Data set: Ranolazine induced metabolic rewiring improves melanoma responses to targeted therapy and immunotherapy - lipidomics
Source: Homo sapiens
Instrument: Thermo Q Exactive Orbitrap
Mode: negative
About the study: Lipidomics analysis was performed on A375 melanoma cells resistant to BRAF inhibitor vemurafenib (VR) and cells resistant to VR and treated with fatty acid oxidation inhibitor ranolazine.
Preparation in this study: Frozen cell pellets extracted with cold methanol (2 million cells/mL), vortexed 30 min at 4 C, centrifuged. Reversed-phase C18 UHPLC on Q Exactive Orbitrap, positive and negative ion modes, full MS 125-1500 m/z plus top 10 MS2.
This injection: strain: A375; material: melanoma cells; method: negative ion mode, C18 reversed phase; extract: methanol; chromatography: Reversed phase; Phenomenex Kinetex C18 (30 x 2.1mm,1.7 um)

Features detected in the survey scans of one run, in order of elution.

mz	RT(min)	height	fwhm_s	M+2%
228.160	0.97	8.4e3	22	-
209.093	0.97	8.2e3	3	-
154.927	0.97	5.8e3	2	-
258.913	0.97	5.5e3	3	-
242.080	0.98	7.0e3	8	-
211.145	0.98	6.5e3	11	-
357.135	0.98	5.4e4	15	-
235.961	0.98	1.0e4	41	-
147.019	0.98	7.9e3	21	-
168.920	0.98	7.3e3	7	-
189.030	0.98	6.2e3	2	-
216.992	0.98	5.8e3	15	-
176.949	0.99	7.6e3	10	-
287.994	1.00	7.9e3	8	-
190.985	1.00	2.3e4	70	-
255.244	1.00	1.0e4	31	-
225.124	1.00	7.9e3	9	-
210.848	1.01	7.9e3	4	-
403.197	1.01	5.4e3	4	-
180.855	1.01	5.3e3	5	-
261.135	1.02	7.2e3	11	-
211.919	1.02	7.0e3	11	-
398.982	1.02	6.6e3	4	-
489.177	1.02	9.4e3	10	-
167.107	1.02	7.5e3	11	-
253.108	1.02	7.0e3	17	-
182.921	1.02	6.9e3	4	-
389.219	1.02	6.2e3	7	-
208.950	1.03	2.3e4	54	-
342.229	1.03	1.2e4	56	-
148.969	1.03	7.8e3	6	-
157.035	1.04	6.7e3	20	-
133.040	1.05	7.1e3	10	-
257.212	1.05	6.7e3	4	-
593.123	1.05	8.5e3	5	-
277.145	1.06	1.0e4	9	-
202.098	1.06	7.9e3	6	-
267.160	1.06	7.6e3	3	-
267.124	1.06	6.6e3	8	-
403.271	1.06	6.3e3	3	-
189.030	1.06	6.2e3	4	-
341.197	1.06	5.7e3	2	-
220.960	1.07	7.8e3	11	-
297.171	1.07	7.5e3	6	-
268.942	1.07	6.7e3	4	-
289.166	1.08	6.2e3	8	-
221.067	1.08	1.0e4	40	-
299.114	1.08	7.6e3	4	-
178.884	1.08	7.1e3	4	-
182.921	1.08	6.6e3	3	-
287.223	1.08	5.7e3	2	-
207.102	1.08	5.2e3	3	-
215.885	1.08	5.1e3	3	-
370.923	1.09	6.4e3	2	-
182.093	1.09	6.2e3	3	-
299.223	1.10	8.2e3	4	-
185.911	1.10	6.4e3	6	-
142.086	1.10	5.3e3	4	-
403.270	1.11	6.3e3	2	-
208.109	1.11	5.7e3	5	-
505.988	1.11	5.2e3	4	-
237.974	1.12	1.6e4	8	-
192.981	1.12	1.0e4	42	-
163.039	1.12	7.3e3	13	-
343.140	1.12	5.6e3	2	-
247.119	1.12	5.5e3	4	-
127.014	1.13	7.7e3	26	-
299.027	1.13	6.7e3	5	-
433.244	1.13	6.4e3	3	-
461.117	1.13	5.5e3	3	-
237.974	1.13	1.2e4	3	-
174.946	1.13	6.1e3	4	-
345.192	1.13	5.5e3	3	-
226.145	1.14	6.5e3	6	-
255.215	1.14	5.6e3	4	-
198.077	1.14	5.5e3	5	-
235.964	1.14	8.0e3	20	-
157.061	1.14	6.7e3	6	-
162.913	1.14	6.6e3	2	-
223.134	1.15	1.7e4	45	-
183.077	1.15	7.3e3	14	-
283.029	1.15	7.1e3	17	-
236.948	1.15	6.0e3	6	-
398.982	1.15	5.5e3	4	-
289.087	1.16	1.6e4	8	-
393.963	1.16	7.1e3	7	-
178.884	1.16	6.8e3	5	-
221.155	1.16	6.5e3	3	-
325.079	1.16	6.2e3	4	-
179.056	1.16	5.6e3	3	-
429.080	1.17	7.7e3	5	-
197.129	1.17	7.4e3	6	-
431.301	1.17	6.1e3	5	-
221.129	1.17	6.0e3	2	-
301.202	1.18	1.0e4	30	-
387.166	1.18	7.0e3	11	-
361.224	1.19	1.1e4	22	-
299.044	1.19	7.8e3	25	-
459.166	1.19	7.6e3	7	-
361.187	1.19	7.1e3	13	-
150.889	1.19	6.5e3	4	-
399.203	1.19	6.4e3	3	-
207.102	1.19	5.8e3	4	-
239.067	1.19	1.3e4	28	-
237.973	1.19	1.2e4	7	-
345.229	1.19	1.2e4	25	-
238.975	1.19	8.2e3	16	-
127.075	1.19	7.6e3	30	-
241.072	1.20	6.0e3	3	-
399.980	1.21	6.8e3	9	-
165.055	1.21	7.2e3	26	-
297.280	1.21	7.0e3	14	-
211.919	1.21	6.9e3	7	-
248.080	1.22	2.9e4	11	-
303.233	1.22	5.9e3	3	-
192.114	1.22	5.7e3	3	-
221.082	1.23	1.0e4	42	-
311.296	1.23	9.3e3	16	-
431.193	1.23	7.2e3	9	-
287.995	1.23	6.6e3	7	-
325.166	1.23	5.9e3	5	-
177.055	1.23	5.9e3	12	-
368.977	1.25	8.9e4	4	-
191.983	1.25	7.1e4	90	-
412.967	1.25	3.7e4	4	-
497.168	1.25	2.3e4	12	-
202.029	1.25	1.3e4	7	-
228.169	1.25	1.0e4	39	-
344.244	1.25	8.8e3	21	-
232.062	1.25	8.7e3	41	-
369.925	1.25	7.3e3	6	-
226.145	1.25	5.6e3	4	-
271.941	1.25	1.3e4	46	-
373.223	1.25	6.2e3	2	-
248.973	1.25	5.1e3	4	-
187.009	1.26	9.4e3	44	-
249.150	1.26	9.1e3	3	-
475.291	1.26	8.3e3	2	-
224.028	1.27	9.6e4	6	8
399.203	1.27	6.7e3	8	-
498.171	1.27	5.7e3	5	-
240.058	1.27	4.3e4	6	-
209.154	1.28	8.1e3	39	-
195.066	1.28	7.9e3	17	-
760.514	1.28	6.0e3	3	-
146.045	1.28	5.6e3	4	-
311.187	1.29	9.5e3	27	-
433.244	1.29	7.1e3	4	-
317.125	1.29	6.5e3	3	-
215.051	1.29	1.0e4	28	-
403.234	1.29	8.1e3	11	-
176.949	1.29	7.1e3	17	-
493.266	1.29	6.0e3	7	-
471.260	1.30	1.1e4	20	-
237.978	1.31	7.7e3	9	-
228.160	1.31	7.2e3	5	-
309.171	1.31	6.6e3	6	-
212.104	1.31	6.5e3	5	-
447.135	1.31	3.4e4	14	-
445.208	1.31	8.2e3	13	-
517.266	1.31	6.1e3	3	-
198.864	1.31	5.8e3	3	-
231.978	1.32	8.9e3	10	-
443.229	1.32	8.3e3	12	-
325.079	1.32	7.5e3	13	-
473.240	1.33	1.2e4	27	-
234.963	1.33	7.1e3	21	-
237.974	1.33	1.3e4	12	-
231.124	1.33	7.4e3	16	-
411.239	1.34	2.2e4	6	-
504.061	1.34	1.6e4	3	-
297.171	1.34	9.1e3	10	-
179.082	1.34	8.1e3	7	-
249.150	1.34	8.1e3	2	-
221.154	1.34	7.6e3	12	-
483.261	1.34	7.6e3	4	-
369.192	1.34	7.3e3	15	-
238.948	1.34	7.2e3	4	-
531.281	1.34	6.7e3	5	-
393.963	1.34	6.4e3	7	-
161.035	1.34	5.5e3	3	-
435.260	1.34	5.4e3	3	-
161.913	1.35	4.7e4	96	-
269.132	1.35	2.1e4	4	-
218.999	1.35	8.4e3	25	-
253.108	1.35	8.4e3	10	-
218.006	1.35	6.6e4	100	-
255.247	1.35	1.5e4	36	-
417.192	1.35	1.0e4	14	-
403.270	1.35	8.9e3	13	-
593.123	1.35	8.9e3	21	-
174.933	1.35	7.8e3	3	-
179.860	1.35	7.5e3	4	-
283.029	1.35	6.7e3	2	-
301.906	1.35	5.6e3	5	-
144.110	1.36	1.1e4	51	-
251.165	1.36	8.9e3	6	-
339.182	1.36	6.2e3	5	-
182.921	1.37	8.2e3	21	-
389.310	1.37	6.6e3	4	-
357.229	1.38	1.3e4	26	-
399.239	1.38	9.0e3	13	-
220.960	1.38	8.4e3	28	-
277.145	1.38	8.1e3	17	-
235.964	1.38	7.4e3	13	-
445.187	1.38	1.4e4	19	-
148.969	1.38	1.0e4	29	-
473.276	1.38	9.9e3	25	-
198.864	1.38	8.4e3	3	-
477.270	1.38	8.0e3	2	-
433.208	1.38	8.0e3	17	-
417.250	1.38	6.9e3	4	-
529.266	1.38	6.8e3	3	-
162.913	1.38	6.3e3	11	-
238.913	1.39	1.3e4	30	-
281.140	1.39	9.0e3	13	-
281.176	1.39	7.4e3	19	-
267.160	1.39	7.0e3	19	-
375.239	1.40	1.5e4	14	-
251.060	1.40	1.0e4	4	-
315.218	1.40	8.1e3	12	-
459.224	1.40	8.1e3	13	-
345.192	1.40	7.6e3	11	-
515.286	1.40	7.6e3	6	-
289.166	1.40	7.4e3	3	-
178.884	1.40	7.2e3	3	-
211.919	1.40	7.0e3	6	-
283.167	1.40	3.9e4	2	-
228.160	1.40	2.7e4	2	-
269.151	1.40	2.3e4	3	-
255.135	1.40	1.4e4	5	-
212.129	1.40	1.3e4	16	-
237.974	1.40	1.3e4	4	-
270.135	1.40	7.9e3	6	-
303.182	1.40	7.5e3	8	-
261.135	1.40	7.0e3	5	-
127.050	1.40	6.9e3	4	-
389.219	1.41	9.7e3	18	-
361.187	1.41	9.1e3	14	-
287.187	1.41	8.8e3	37	-
323.187	1.41	8.6e3	16	-
491.250	1.41	7.3e3	4	-
435.122	1.42	2.8e4	4	-
437.119	1.42	7.8e3	3	-
431.193	1.42	7.8e3	2	-
309.171	1.42	6.5e3	7	-
429.250	1.42	9.0e3	25	-
327.182	1.42	8.7e3	25	-
156.102	1.42	7.4e3	3	-
238.975	1.42	6.5e3	7	-
415.198	1.43	1.1e4	30	-
143.020	1.43	5.9e3	3	-
160.935	1.44	2.6e4	75	-
413.218	1.44	9.7e3	29	-
314.198	1.44	9.6e3	33	-
329.197	1.44	8.8e3	33	-
132.922	1.44	7.3e3	3	-
503.250	1.44	7.2e3	5	-
277.181	1.44	7.0e3	3	-
478.253	1.44	1.3e4	14	-
445.245	1.44	1.2e4	22	-
373.223	1.44	9.3e3	16	-
399.203	1.44	8.2e3	10	-
447.224	1.44	7.6e3	13	-
221.958	1.45	1.1e4	39	-
531.281	1.45	6.9e3	3	-
156.894	1.45	6.2e3	5	-
429.213	1.46	1.0e4	33	-
359.244	1.46	9.3e3	8	-
533.297	1.46	8.7e3	9	-
297.171	1.46	8.5e3	5	-
239.165	1.46	2.0e4	84	-
237.150	1.46	1.1e4	47	-
343.140	1.46	1.0e4	25	-
237.974	1.46	1.0e4	2	-
251.129	1.46	9.3e3	20	-
433.245	1.46	8.7e3	9	-
405.213	1.46	7.6e3	8	-
234.963	1.46	6.1e3	3	-
299.027	1.46	5.8e3	6	-
418.974	1.47	1.2e4	2	-
392.977	1.47	1.1e4	3	-
344.245	1.47	7.3e3	11	-
221.155	1.47	7.1e3	2	-
226.145	1.47	6.7e3	3	-
161.035	1.47	6.3e3	5	-
190.098	1.47	6.3e3	4	-
489.271	1.48	1.0e4	24	-
459.224	1.48	1.0e4	8	-
433.208	1.48	9.2e3	3	-
477.270	1.48	8.8e3	5	-
355.213	1.48	6.3e3	8	-
297.280	1.48	6.1e3	2	-
524.658	1.48	3.3e4	3	-
457.245	1.48	1.1e4	23	-
219.977	1.48	9.8e3	30	-
249.150	1.48	7.1e3	12	-
339.182	1.49	8.9e3	6	-
445.281	1.49	7.2e3	6	-
487.650	1.50	4.8e4	3	-
371.244	1.50	1.5e4	48	-
312.227	1.50	9.2e3	12	-
265.181	1.50	8.3e3	7	-
443.229	1.50	8.1e3	10	-
286.211	1.50	7.3e3	3	-
287.223	1.51	2.3e4	31	-
255.247	1.51	1.6e4	6	-
475.255	1.51	1.1e4	22	-
459.260	1.51	1.1e4	27	-
297.135	1.51	1.1e4	39	-
517.302	1.51	9.1e3	8	-
281.213	1.51	8.9e3	5	-
311.296	1.51	8.7e3	14	-
225.927	1.51	7.4e3	5	-
271.156	1.52	9.6e3	30	-
357.156	1.52	8.3e3	29	-
445.208	1.52	8.0e3	5	-
399.275	1.52	7.4e3	2	-
427.234	1.52	6.2e3	4	-
789.549	1.52	1.3e4	19	-
183.004	1.52	1.2e4	64	-
313.203	1.52	9.7e3	30	-
457.281	1.52	9.4e3	9	-
417.250	1.52	9.1e3	7	-
461.276	1.52	7.1e3	3	-
235.978	1.53	5.4e4	6	-
201.859	1.53	1.7e4	26	-
365.164	1.53	1.1e4	17	-
371.208	1.53	1.1e4	21	-
361.224	1.53	7.9e3	2	-
501.271	1.53	7.9e3	16	-
167.107	1.53	7.8e3	23	-
337.237	1.53	7.7e3	5	-
283.281	1.53	6.3e3	4	-
230.977	1.54	1.2e4	38	-
258.901	1.54	1.1e4	22	-
385.296	1.54	1.1e4	6	-
519.281	1.54	8.7e3	13	-
325.239	1.54	8.3e3	4	-
218.999	1.54	7.9e3	5	-
218.876	1.54	7.7e3	3	-
485.276	1.54	7.4e3	4	-
283.138	1.54	7.4e3	2	-
383.281	1.54	6.3e3	3	-
788.546	1.54	2.1e4	36	-
403.270	1.54	1.1e4	9	-
163.076	1.54	1.0e4	46	-
247.892	1.54	9.6e3	17	-
515.286	1.54	9.1e3	5	-
385.224	1.54	8.7e3	20	-
433.208	1.54	8.0e3	3	-
309.171	1.54	7.1e3	2	-
209.154	1.54	6.6e3	3	-
209.949	1.55	1.3e4	7	-
359.208	1.55	1.0e4	31	-
487.255	1.55	8.9e3	21	-
192.856	1.55	8.4e3	5	-
198.864	1.55	7.1e3	3	-
283.248	1.55	7.1e3	37	-
215.051	1.55	7.0e3	2	-
217.878	1.56	2.2e4	10	-
171.885	1.56	1.2e4	6	-
341.197	1.56	1.0e4	26	-
297.171	1.56	9.5e3	2	-
341.161	1.56	9.4e3	33	-
221.154	1.56	9.2e3	2	-
185.911	1.56	8.9e3	19	-
267.160	1.56	8.4e3	4	-
441.250	1.56	6.5e3	5	-
500.658	1.56	7.4e4	3	-
339.120	1.56	1.6e4	11	-
473.219	1.56	1.5e4	2	-
216.880	1.56	1.3e4	6	-
190.859	1.56	1.2e4	14	-
343.249	1.56	1.1e4	4	-
307.078	1.56	1.0e4	3	-
419.229	1.56	9.8e3	27	-
289.087	1.56	8.8e3	3	-
431.193	1.56	7.1e3	3	-
351.120	1.57	1.9e4	11	-
395.244	1.57	1.5e4	4	-
232.975	1.58	1.7e5	3	-
203.092	1.58	6.0e4	3	-
246.135	1.58	3.6e4	2	-
292.026	1.58	3.4e4	3	-
261.135	1.58	3.1e4	2	-
160.097	1.58	3.0e4	2	-
170.082	1.58	2.8e4	2	-
156.066	1.58	2.8e4	3	-
287.995	1.58	2.8e4	3	-
186.113	1.58	2.7e4	2	-
142.050	1.58	2.6e4	2	-
261.098	1.58	2.6e4	2	-
213.124	1.58	2.5e4	2	-
139.087	1.58	2.3e4	3	-
214.108	1.58	2.3e4	2	-
279.145	1.58	2.3e4	2	-
215.103	1.58	2.3e4	2	-
258.135	1.58	2.2e4	2	-
262.166	1.58	2.2e4	2	-
